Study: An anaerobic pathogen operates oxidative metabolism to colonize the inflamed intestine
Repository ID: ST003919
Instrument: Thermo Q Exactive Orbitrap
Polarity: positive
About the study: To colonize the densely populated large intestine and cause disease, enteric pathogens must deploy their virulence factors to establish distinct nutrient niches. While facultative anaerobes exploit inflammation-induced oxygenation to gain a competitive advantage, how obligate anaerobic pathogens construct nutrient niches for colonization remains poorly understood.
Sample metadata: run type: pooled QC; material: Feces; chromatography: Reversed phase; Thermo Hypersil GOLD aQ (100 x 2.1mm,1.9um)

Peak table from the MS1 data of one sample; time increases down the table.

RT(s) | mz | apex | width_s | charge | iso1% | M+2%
85 | 198.0876 | 8.8e5 | 3 | - | - | -
85 | 319.1609 | 8.8e5 | 3 | - | - | -
85 | 391.1463 | 8.8e5 | 5 | - | - | -
85 | 224.1398 | 8.8e5 | 5 | - | - | -
85 | 315.1300 | 8.6e5 | 4 | - | - | -
85 | 326.1826 | 8.6e5 | 4 | - | - | -
85 | 238.0936 | 8.5e5 | 3 | - | - | -
85 | 171.1494 | 8.5e5 | 3 | - | - | -
85 | 209.6369 | 8.5e5 | 3 | - | - | -
85 | 163.5950 | 8.2e5 | 3 | - | - | -
85 | 332.1455 | 8.1e5 | 5 | - | - | -
85 | 254.1138 | 8.0e5 | 4 | - | - | -
85 | 305.1347 | 7.9e5 | 6 | - | - | -
85 | 283.1399 | 7.8e5 | 3 | - | - | -
85 | 112.0505 | 7.7e5 | 3 | - | - | -
85 | 210.0619 | 7.7e5 | 5 | - | - | -
85 | 201.1236 | 7.6e5 | 5 | - | - | -
85 | 430.1571 | 7.5e5 | 7 | - | - | -
85 | 318.1660 | 7.5e5 | 6 | - | - | -
85 | 272.1244 | 7.4e5 | 3 | - | - | -
85 | 348.1405 | 7.2e5 | 4 | - | - | -
85 | 174.1129 | 7.1e5 | 3 | - | - | -
85 | 273.1741 | 7.0e5 | 3 | - | - | -
85 | 218.1029 | 6.9e5 | 6 | - | - | -
85 | 373.1720 | 6.6e5 | 3 | - | - | -
85 | 461.2718 | 6.5e5 | 5 | - | - | -
85 | 316.1141 | 6.4e5 | 4 | - | - | -
85 | 316.1503 | 6.4e5 | 3 | - | - | -
85 | 416.1415 | 6.1e5 | 7 | - | - | -
85 | 262.1400 | 6.1e5 | 9 | - | - | -
85 | 418.2660 | 6.0e5 | 6 | - | - | -
85 | 334.1609 | 5.9e5 | 8 | - | - | -
85 | 407.2308 | 5.8e5 | 4 | - | - | -
85 | 220.1187 | 5.7e5 | 3 | - | - | -
85 | 266.6584 | 5.6e5 | 4 | - | - | -
85 | 342.1660 | 5.4e5 | 6 | - | - | -
85 | 296.1608 | 5.3e5 | 4 | - | - | -
85 | 198.0763 | 5.3e5 | 4 | - | - | -
85 | 270.1088 | 5.3e5 | 7 | - | - | -
85 | 277.1033 | 5.1e5 | 7 | - | - | -
